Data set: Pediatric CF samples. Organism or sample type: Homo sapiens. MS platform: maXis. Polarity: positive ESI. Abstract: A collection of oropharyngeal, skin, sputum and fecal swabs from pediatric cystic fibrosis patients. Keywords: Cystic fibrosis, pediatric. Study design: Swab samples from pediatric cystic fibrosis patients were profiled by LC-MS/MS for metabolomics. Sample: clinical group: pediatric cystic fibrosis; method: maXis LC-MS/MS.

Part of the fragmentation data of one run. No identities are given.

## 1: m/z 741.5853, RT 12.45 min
MZ	relative abundance
133.0836	90
135.1096	68
177.1570	133
227.1436	66
255.2266	146
256.2282	122
283.2589	105
307.2595	1000
308.2636	182
309.2796	95
310.2764	97
324.2066	74
411.3549	114
416.7859	71
455.3012	112
485.3918	85
605.5054	68
606.4490	88
671.6126	83
738.5693	129
739.6046	391
741.5845	840

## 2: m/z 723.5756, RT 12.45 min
MZ	relative abundance
131.0814	69
165.0890	89
181.1173	66
226.1797	58
282.2442	79
309.2744	112
376.2669	68
395.2573	65
412.2621	111
415.2804	59
435.2794	90
441.3121	113
505.3320	65
586.5123	92
587.4794	94
588.4625	60
659.5261	79
706.1346	68
720.5749	69
720.6342	101
721.5912	462
723.5686	1000

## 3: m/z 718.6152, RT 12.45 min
MZ	relative abundance
98.9141	101
141.1582	62
155.1079	64
175.1451	106
183.2072	79
187.1528	68
200.1641	65
245.1446	63
281.2443	1000
282.2518	213
291.2343	64
309.2775	363
310.2827	117
312.2901	89
323.2885	107
341.3024	97
407.3167	101
492.2992	62
505.3355	63
561.4413	62
647.5283	80
718.6193	125

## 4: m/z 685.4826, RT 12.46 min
MZ	relative abundance
115.0697	385
117.0876	891
157.0990	294
157.1165	404
175.1300	1000
186.1200	870
215.1477	358
233.1715	803
244.1647	500
291.2137	508
331.2092	289
380.2421	558
389.2473	864
409.2662	284
438.2847	358
447.2927	833
467.3025	511
505.3314	865
563.3765	732
621.4162	873
679.4568	872
683.5244	317

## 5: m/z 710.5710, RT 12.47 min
MZ	relative abundance
120.0777	151
133.0981	46
166.0834	372
177.0885	48
247.2325	51
309.2792	112
365.1339	1000
366.1362	314
367.1374	76
397.2989	53
401.2295	89
413.2618	57
430.3398	60
495.2645	65
607.3905	63
639.5041	141
640.5015	251
643.5361	99
686.7990	147
687.1194	50
707.5379	437
708.5407	307

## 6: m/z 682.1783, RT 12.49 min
MZ	relative abundance
115.0709	73
117.0877	160
175.1299	223
186.1207	66
233.1716	169
291.2123	111
337.1019	470
338.1074	86
365.1341	1000
366.1395	276
389.2511	74
447.2921	93
505.3348	149
551.3267	87
563.3801	128
607.3886	230
608.3932	75
613.4797	70
663.4529	343
664.4533	207
679.4624	124
679.5528	78

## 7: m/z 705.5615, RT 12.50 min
MZ	relative abundance
227.1986	62
265.2502	24
308.2644	60
309.2726	63
311.3016	26
365.0927	27
365.1357	1000
366.1387	204
495.2679	40
496.3206	24
551.3275	60
552.3243	24
607.3854	65
639.4935	162
640.5040	66
663.4495	51
664.4636	24
679.4637	29
686.7982	37
702.5411	33
703.5660	41
705.5656	482

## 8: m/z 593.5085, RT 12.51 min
MZ	relative abundance
119.0802	11
135.1144	19
141.1128	12
167.1412	11
195.0931	14
227.1759	11
227.2029	12
247.2312	14
255.2318	130
256.2336	42
283.1571	14
283.2613	75
284.2625	44
285.2691	26
299.1861	13
311.1920	38
313.2242	13
323.2922	18
340.2712	12
591.4224	10
591.4841	36
593.5079	1000

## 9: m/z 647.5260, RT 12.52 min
MZ	relative abundance
132.0958	105
251.1213	56
255.2296	815
256.2291	112
283.2599	82
284.2653	37
297.2725	45
305.2406	37
319.1883	45
337.1021	1000
362.2607	81
363.2641	38
365.2657	270
366.2705	66
418.3268	413
419.3307	81
533.4492	47
587.5021	173
588.4971	56
644.5178	128
645.5259	106
647.5233	897

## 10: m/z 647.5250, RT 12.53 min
MZ	relative abundance
132.0975	84
255.2296	442
256.2324	54
283.2584	127
297.2772	32
298.2797	27
305.2436	71
319.1839	57
337.1018	589
362.2651	72
363.2698	29
365.2632	222
366.2675	59
396.3481	32
418.3249	237
419.3302	112
587.5005	269
588.5027	90
644.5216	125
645.4836	32
645.5273	86
647.5241	1000

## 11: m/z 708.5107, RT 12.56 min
MZ	relative abundance
120.0751	86
166.0807	68
365.1353	1000
366.1346	288
430.3243	48
439.2007	116
495.2643	578
496.2696	203
551.3249	804
552.3260	322
553.3435	105
607.3872	969
608.3898	311
609.3990	86
639.4976	54
663.4526	569
664.4573	411
665.4608	48
687.1316	113
687.4711	58
705.5623	767
706.5678	395

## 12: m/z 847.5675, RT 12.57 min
MZ	relative abundance
365.1333	1000
366.1378	217
367.1398	45
505.4201	179
506.4207	54
845.6561	29

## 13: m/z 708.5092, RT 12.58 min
MZ	relative abundance
166.0861	121
365.1339	1000
366.1388	210
439.1999	74
495.2629	609
496.2636	146
551.3253	910
552.3340	265
553.3356	64
607.3877	953
608.3917	359
609.3890	67
639.4938	86
640.4993	112
663.4529	633
663.8632	60
664.4586	431
665.4532	115
687.4413	104
705.5620	784
706.4835	81
706.5628	509

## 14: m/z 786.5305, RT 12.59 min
MZ	relative abundance
123.0861	30
124.0826	1000
125.0794	110
126.0941	23
133.0845	29
144.0754	24
165.1271	25
184.0679	24
223.1304	21
236.2258	20
307.2611	215
308.2627	81
310.2806	20
335.2825	22
351.2888	27
505.4183	29
647.5010	23
783.2014	32
784.2166	43
784.6880	21

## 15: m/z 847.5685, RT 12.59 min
MZ	relative abundance
365.1328	1000
366.1362	154
367.1406	32
505.4200	169
506.4280	48
847.5600	22

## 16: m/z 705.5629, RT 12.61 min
MZ	relative abundance
175.1281	61
227.1951	41
307.2622	65
309.2688	59
365.1329	1000
366.1415	138
439.1998	50
495.2658	326
496.2655	116
551.3239	465
552.3309	108
607.3908	486
608.3956	160
639.4883	158
640.4929	44
663.4517	396
664.4623	63
685.4346	182
686.4241	89
687.1231	44
703.5420	49
705.5632	956

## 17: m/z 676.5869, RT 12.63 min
MZ	relative abundance
132.0985	318
175.1268	37
281.2455	267
282.2486	51
283.2603	33
309.2800	56
337.1023	443
338.1113	67
365.1343	924
366.1385	87
396.3444	127
397.3495	37
439.2025	99
495.2631	731
496.2639	40
551.3262	1000
552.3415	48
607.3898	942
663.4524	513
664.4571	56
673.5447	75
674.5574	44

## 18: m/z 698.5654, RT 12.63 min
MZ	relative abundance
101.0783	31
133.0904	34
175.1311	92
255.2215	46
283.2575	54
307.2610	762
308.2649	140
309.2744	42
385.2249	44
387.2360	46
418.3256	323
419.3405	59
445.2748	42
585.4789	80
631.4680	51
631.5270	45
633.4922	32
695.5721	116
696.5315	46
696.5828	80
696.7917	44
698.5721	1000

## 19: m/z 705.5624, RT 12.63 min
MZ	relative abundance
233.1633	32
269.2473	46
307.2610	48
365.1339	1000
366.1364	283
367.1369	50
466.3315	30
495.2599	127
551.3262	169
552.3321	39
583.9246	25
607.3853	193
608.3898	64
639.5007	92
663.4461	260
664.4556	59
679.4690	29
685.4352	107
686.4279	40
687.4461	26
703.5535	29
705.5620	581

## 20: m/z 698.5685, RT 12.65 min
MZ	relative abundance
95.0783	22
117.0893	46
133.0812	32
151.1450	24
207.0946	23
231.1672	30
307.2612	491
308.2645	90
355.2784	25
388.2543	25
389.2285	22
418.3261	445
419.3330	105
447.3070	23
585.4893	22
586.4896	23
631.5250	29
679.4849	21
695.4995	20
695.5701	76
696.5832	39
698.5688	1000

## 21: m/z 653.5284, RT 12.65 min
MZ	relative abundance
132.1003	34
307.2073	29
307.2598	43
337.1032	1000
338.1052	230
339.1078	69
651.5532	48
653.5355	252

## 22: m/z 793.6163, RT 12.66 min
MZ	relative abundance
130.0933	77
130.1588	120
149.0982	101
149.1227	66
177.1148	77
227.2001	511
307.2619	96
309.2670	117
311.2919	480
312.2997	152
365.1302	66
367.2152	75
387.3231	77
427.2976	64
441.3181	100
513.3819	84
557.4230	123
723.5851	138
789.5859	65
790.2092	63
791.6108	136
793.6198	1000

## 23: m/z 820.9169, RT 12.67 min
MZ	relative abundance
99.0752	47
115.0707	69
117.0866	174
157.1206	113
175.1303	131
233.1717	130
273.1826	54
337.1026	1000
338.1074	244
339.1112	62
389.2523	57
409.2690	126
447.2911	83
496.3326	51
505.3279	70
505.4217	490
506.4227	146
525.3604	53
621.4168	48
655.6111	59
656.6048	72
795.5378	56

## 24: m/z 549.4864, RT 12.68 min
MZ	relative abundance
111.0748	62
123.1182	67
124.0819	59
183.1096	55
233.0819	52
266.2865	48
284.2700	50
296.3217	45
298.3455	83
314.2832	46
337.0946	167
499.5265	44
533.5371	58
547.3417	82
547.4194	70
549.4829	1000

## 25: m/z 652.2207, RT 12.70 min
MZ	relative abundance
255.2288	37
337.1028	1000
338.1060	186
339.1044	39
396.3469	29
581.4485	23

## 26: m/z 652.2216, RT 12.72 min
MZ	relative abundance
255.2297	23
256.2309	26
307.2615	29
337.1028	1000
338.1066	240
339.1103	39
581.4523	33
649.5305	36

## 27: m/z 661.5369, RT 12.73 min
MZ	relative abundance
109.1042	29
265.2545	27
307.2599	32
309.2773	64
310.2758	40
311.2914	64
312.2949	45
317.1696	42
318.1667	38
361.2390	43
379.2499	77
381.2734	33
439.1934	37
495.2636	217
496.2629	45
551.3354	128
552.3251	45
591.5071	53
607.3935	80
659.4302	34
659.5142	108
661.5345	1000

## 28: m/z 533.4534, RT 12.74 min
MZ	relative abundance
97.1014	24
139.1048	22
153.1094	39
154.2016	37
158.9597	31
187.1490	39
205.1544	30
244.2124	22
247.9992	32
251.1967	109
261.1107	25
290.2943	25
305.2438	142
306.2473	19
331.2598	45
333.2793	19
531.3437	36
531.4419	246
533.4520	1000

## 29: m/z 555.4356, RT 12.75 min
MZ	relative abundance
83.0798	39
107.0831	48
137.1286	65
139.1093	120
149.1439	40
163.1443	39
165.1628	42
181.1566	38
191.1767	45
219.2076	90
237.2179	110
247.2636	39
248.2520	41
273.1786	726
274.1799	107
327.2242	1000
328.2265	195
501.4565	39
537.5243	36
552.4733	93
553.4651	56
555.4335	357

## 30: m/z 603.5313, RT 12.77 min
MZ	relative abundance
149.1306	43
159.1178	30
253.1832	33
255.2289	1000
256.2320	225
283.2596	62
284.2673	38
291.1602	38
291.1907	53
293.2166	48
295.2071	51
297.2800	88
333.2794	85
334.2829	32
335.2736	45
337.1053	39
347.2489	35
365.1327	192
555.4332	37
600.4944	31
601.5195	44
603.5264	583

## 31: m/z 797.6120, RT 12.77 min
MZ	relative abundance
89.0553	40
133.0712	69
201.1857	41
219.1015	43
227.1980	198
260.0912	43
261.1105	56
309.2746	76
310.2749	66
311.2919	83
315.2719	40
352.7497	54
433.2853	45
513.3695	40
559.4323	51
684.3718	42
793.6127	123
794.6195	76
794.6669	72
795.0430	49
795.6310	272
797.6169	1000

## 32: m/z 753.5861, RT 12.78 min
MZ	relative abundance
99.0378	39
133.0829	52
143.0893	39
146.1167	43
193.0995	39
215.1490	37
269.2415	73
279.1803	41
311.2968	64
313.1877	39
358.2576	35
365.1359	46
389.7578	37
469.2874	213
496.2703	38
499.3501	38
525.3662	63
749.5967	174
750.5910	431
751.5401	54
751.6005	244
753.5854	1000

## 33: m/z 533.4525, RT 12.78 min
MZ	relative abundance
97.0964	8
109.0967	12
111.0777	17
111.1078	9
121.0947	17
123.1122	10
127.1037	8
135.1168	21
143.1001	8
151.1468	8
163.1452	8
236.9513	8
251.1951	41
265.2488	9
305.2424	122
306.2505	18
331.2620	20
409.3955	9
531.3552	17
531.3908	17
531.4334	41
533.4520	1000

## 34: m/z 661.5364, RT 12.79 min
MZ	relative abundance
107.0829	39
133.0959	39
135.1134	40
145.0996	42
223.1448	41
247.2407	71
265.2531	56
309.2761	72
311.2907	170
312.2929	62
317.1772	46
439.1929	86
495.2671	221
496.2653	61
510.5518	44
551.3264	240
552.3196	43
603.5220	46
607.3915	90
608.3967	51
659.5217	79
661.5406	1000

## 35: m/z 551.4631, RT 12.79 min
MZ	relative abundance
81.0646	26
95.0807	38
101.0554	26
115.0856	28
125.0907	43
135.1130	44
141.1199	26
149.1334	53
153.1167	48
163.1443	43
165.1566	47
237.2195	161
238.2229	27
242.2792	35
247.2394	59
265.2516	46
266.2507	38
273.1775	193
327.2224	214
501.4602	59
549.4868	178
551.4637	1000

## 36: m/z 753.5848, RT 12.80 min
MZ	relative abundance
241.1797	46
255.2227	46
269.2438	72
283.2689	80
291.1963	45
293.1364	41
309.2751	74
310.2783	107
311.2880	75
352.2195	44
455.3423	46
467.3131	57
469.2858	71
470.3002	64
533.4649	56
617.4913	42
617.5243	41
749.5102	50
749.5910	257
750.5944	422
751.5930	339
753.5884	1000

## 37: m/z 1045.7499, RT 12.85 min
MZ	relative abundance
117.0878	55
157.1182	37
159.1339	61
175.1369	64
233.1723	50
234.2018	33
273.1863	68
291.2203	40
319.7513	31
349.2620	41
418.2932	34
505.3429	38
533.4514	1000
534.4540	290
535.4661	75
621.4238	41
650.9584	32
732.5501	35
1042.7748	77
1043.2679	96
1043.7787	79
1045.7504	275

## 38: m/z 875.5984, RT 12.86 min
MZ	relative abundance
133.0799	21
309.2763	220
310.2768	58
337.1013	258
338.1029	38
353.2955	27
365.0869	33
365.1342	1000
366.1376	204
367.1414	35
441.3541	21
513.3948	56
533.4492	54
534.4514	33
559.4666	65
593.2755	76
594.2883	37
871.5734	75
872.5777	99
873.5736	39

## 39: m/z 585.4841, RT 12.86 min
MZ	relative abundance
101.0907	77
111.1084	72
121.0959	51
149.1270	119
163.1547	64
196.1797	62
206.2095	71
237.2058	63
247.2418	217
265.2506	82
281.2443	139
281.2663	95
283.2576	296
303.2317	180
309.2798	258
311.2857	122
313.2680	157
327.2400	70
328.2373	72
582.4595	87
583.4575	106
585.4799	1000

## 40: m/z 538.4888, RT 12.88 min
MZ	relative abundance
95.0815	509
107.0819	217
109.0967	294
111.0765	199
121.0987	281
122.1022	169
123.1115	344
125.0953	265
135.1150	442
136.1120	174
139.1083	225
149.1296	560
163.1423	268
177.1618	245
219.2094	582
220.2133	160
227.1391	786
228.1414	198
237.2174	1000
247.2383	347
265.2537	607
266.2591	167

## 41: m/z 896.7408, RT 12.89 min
MZ	relative abundance
147.1152	75
159.0956	49
173.1133	52
177.1092	65
234.1137	55
283.2616	1000
284.2620	450
311.2129	52
337.1065	479
338.0956	58
365.1368	121
389.3207	50
473.2874	50
583.4672	50
585.4843	198
586.4888	86
611.4525	50
669.3816	90
893.5762	55
893.6639	286
894.6690	273
896.7456	349

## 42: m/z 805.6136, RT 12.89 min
MZ	relative abundance
133.0969	48
159.1188	62
207.2112	41
243.1184	44
253.2147	48
283.2609	249
293.1342	42
309.2735	47
310.2768	52
327.2833	64
353.2339	40
395.2802	44
409.3386	46
413.3698	50
443.2492	43
445.2173	46
481.4025	41
505.3219	49
525.3923	55
553.4081	46
803.6360	54
805.6134	1000

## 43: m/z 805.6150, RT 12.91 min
MZ	relative abundance
153.0846	32
161.1247	33
165.1218	30
265.1494	31
269.0996	31
269.2420	37
282.2423	28
283.2600	191
284.2638	30
307.2577	51
308.2984	28
309.2740	112
310.2803	38
333.2882	45
413.3678	32
525.3630	41
549.4265	38
783.8539	43
801.6379	32
802.6199	33
803.6335	35
805.6160	1000

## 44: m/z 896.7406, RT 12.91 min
MZ	relative abundance
177.0985	44
198.0876	36
227.2393	48
249.1091	44
272.2601	35
283.2597	1000
284.2632	219
295.2593	58
309.1855	42
309.2729	54
311.2918	73
337.1032	542
338.1070	109
365.1349	129
415.3383	45
585.4835	191
586.4870	76
880.6927	50
893.6124	40
893.6678	85
894.6735	52
896.7341	353

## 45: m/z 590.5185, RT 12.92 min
MZ	relative abundance
110.1137	79
127.1446	69
135.1114	197
137.1271	76
144.0833	76
161.1287	84
231.9237	71
247.2352	145
265.2535	127
282.2378	65
283.2603	1000
284.2672	67
303.2295	104
309.3253	70
314.2730	66
327.2220	112
333.2734	341
334.2790	102
339.3169	68
587.4905	496
588.4841	161
590.5146	573

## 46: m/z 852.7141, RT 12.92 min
MZ	relative abundance
89.0563	143
119.0796	104
149.0946	104
177.1122	89
207.0988	86
237.2441	97
261.2874	109
283.2635	1000
284.2686	130
293.1385	106
307.2548	89
309.2784	437
337.1049	549
338.1035	306
339.1073	104
371.3065	135
642.4428	91
653.4879	86
849.6444	801
850.6516	705
851.0634	154
852.7172	555

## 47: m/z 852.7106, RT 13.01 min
MZ	relative abundance
87.0363	62
108.0878	54
215.1365	40
233.1690	60
249.1147	57
273.1933	45
283.2614	1000
284.2606	333
285.2692	49
309.2773	177
311.3109	54
315.2980	55
337.0994	45
338.1059	39
359.3041	41
413.3755	47
570.3897	38
655.2311	39
849.6384	153
850.6433	49
850.6952	55
852.7197	336

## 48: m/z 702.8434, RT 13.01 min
MZ	relative abundance
115.0715	175
117.0862	225
157.1176	180
175.1290	269
186.1249	198
233.1721	450
291.2144	181
307.2609	1000
308.2614	355
309.2808	125
311.2901	199
313.1972	127
365.1357	298
389.2446	137
447.2916	324
467.8089	132
505.3385	126
506.3366	159
563.3702	242
621.4055	180
679.4628	276
700.6046	382

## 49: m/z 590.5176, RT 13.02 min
MZ	relative abundance
97.0594	55
121.0920	128
149.1290	112
151.1410	68
153.1309	84
165.1597	68
177.1588	68
191.1767	96
241.2149	97
247.2383	318
248.2286	82
279.2334	110
283.2603	501
303.2229	140
304.2278	112
307.2535	96
333.2754	390
334.2722	91
531.1438	60
587.4895	627
588.4970	234
590.5179	1000

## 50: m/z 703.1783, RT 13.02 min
MZ	relative abundance
99.0746	167
117.0857	293
157.1187	174
175.1301	634
186.1199	302
233.1720	503
273.1906	164
307.2600	1000
308.2613	202
331.2123	231
365.1315	827
389.2527	314
409.2591	135
447.2921	322
496.3296	161
505.3304	292
563.3770	270
621.4180	396
679.4621	281
680.4645	144
699.5697	152
700.6166	146

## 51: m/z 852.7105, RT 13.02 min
MZ	relative abundance
96.0821	28
149.0901	36
177.1050	27
224.0644	31
255.2321	27
271.2227	40
283.2607	1000
284.2633	356
285.2719	32
288.1442	38
291.2237	35
309.2777	121
327.2858	32
337.1036	37
378.3250	27
503.2887	28
533.3650	27
848.5848	29
849.6317	32
849.6730	76
850.6490	77
852.7119	217

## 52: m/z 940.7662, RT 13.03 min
MZ	relative abundance
99.0400	78
161.1110	110
177.1067	94
271.2571	164
283.2613	1000
284.2678	164
285.2538	60
315.2890	83
327.2847	129
331.2617	77
365.1320	72
365.2666	63
414.3704	61
459.3377	78
491.8365	66
514.3894	70
669.5184	73
937.7083	65
937.7897	79
938.2949	75
938.7009	66
940.7731	699

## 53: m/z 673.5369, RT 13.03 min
MZ	relative abundance
125.0917	39
137.1315	46
159.1120	41
163.1442	39
247.2445	40
281.2488	84
283.2599	46
309.2758	119
325.2101	135
327.2246	152
340.3104	46
359.2238	89
361.2362	42
365.2547	52
385.2188	45
387.2100	41
387.2477	43
393.2960	361
607.4615	331
608.4680	70
671.5266	59
673.5389	1000

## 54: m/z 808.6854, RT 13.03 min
MZ	relative abundance
87.0424	59
111.1117	47
157.1197	90
163.0777	45
163.1505	53
175.1293	43
193.1202	38
207.1357	42
239.1469	55
262.2513	43
283.2602	1000
284.2645	142
285.2710	58
327.2805	61
334.2776	39
366.2534	42
474.3556	52
805.6257	49
805.6693	54
806.6411	76
806.6769	69
808.6846	279

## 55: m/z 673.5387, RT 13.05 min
MZ	relative abundance
135.1112	68
163.1151	74
177.1680	74
281.2485	191
282.2463	82
283.2703	94
295.2616	104
309.2753	360
325.2133	216
327.2212	150
331.2184	96
359.2161	137
391.2882	133
393.2972	399
394.2948	93
457.4079	72
607.4644	833
608.4783	209
615.5246	89
655.4525	71
671.5197	112
673.5364	1000

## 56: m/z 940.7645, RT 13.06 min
MZ	relative abundance
99.1092	71
133.0805	66
163.1517	86
177.1071	65
219.1778	76
265.0982	71
272.2641	66
283.2603	1000
284.2717	171
293.1698	91
305.2500	150
327.2926	93
459.3649	66
477.3938	72
532.3275	73
557.4017	118
627.5084	88
670.9860	92
742.5497	68
845.1091	72
938.7394	71
940.7622	745

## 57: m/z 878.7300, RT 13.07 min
MZ	relative abundance
133.0793	89
177.1213	56
195.1346	48
227.1974	71
249.1094	55
255.2278	136
283.2632	112
293.1383	89
309.2771	1000
310.2774	259
311.2960	118
319.1943	50
339.1129	65
365.1321	401
366.1348	148
467.3030	57
513.3928	52
607.4797	53
630.9408	53
822.2188	48
875.6414	66
878.7274	398

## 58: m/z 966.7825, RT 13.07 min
MZ	relative abundance
100.1093	67
133.0972	104
149.1163	73
177.1114	61
183.2045	63
229.1243	66
256.1268	77
271.2568	103
293.1411	64
309.2771	1000
310.2812	385
311.2992	57
335.2862	56
336.2884	85
421.3565	55
441.3771	61
463.3118	71
513.3928	77
514.3893	66
611.4294	58
964.7574	84
966.7799	692

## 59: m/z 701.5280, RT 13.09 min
MZ	relative abundance
115.0714	415
117.0874	806
157.1192	673
175.1288	865
186.1190	310
233.1717	1000
291.2153	494
307.2598	483
308.2636	208
313.2015	339
349.2601	252
389.2474	562
409.2617	324
447.2899	857
448.2991	337
505.3333	696
563.3879	436
564.3726	238
621.4220	387
622.4248	239
679.4598	558
699.5565	225

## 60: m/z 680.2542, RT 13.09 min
MZ	relative abundance
243.0984	26
337.1036	421
338.1073	72
365.1343	1000
366.1375	225
367.1411	30

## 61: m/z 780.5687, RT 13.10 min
MZ	relative abundance
115.0709	323
117.0864	237
157.1203	222
159.1371	180
166.1288	367
175.1293	1000
186.1246	193
206.1351	173
215.1472	171
233.1760	700
380.2440	212
389.2518	268
409.2625	224
409.7610	230
447.2849	299
465.3418	194
505.3318	247
554.3718	290
563.3680	193
621.4098	178
679.4573	234
737.4963	172

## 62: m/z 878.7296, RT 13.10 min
MZ	relative abundance
117.0879	53
133.0819	47
149.0891	33
175.1291	114
177.1092	63
177.1673	31
195.1293	28
233.1694	36
255.2276	37
283.2605	55
309.2774	1000
310.2834	192
311.2940	95
320.2289	35
337.1013	72
365.1326	342
366.1360	70
557.4216	33
563.3802	28
643.5287	29
748.5383	29
878.7214	260

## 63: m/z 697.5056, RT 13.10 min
MZ	relative abundance
115.0701	165
117.0864	278
157.1169	235
175.1309	1000
233.1712	759
234.1816	216
244.1628	256
273.1771	183
291.2136	542
307.2626	475
381.1074	149
389.2423	245
416.3008	132
438.2875	130
447.2933	137
505.3339	193
506.3370	122
555.4423	129
563.3777	286
680.6147	123
694.5766	164
695.5709	447
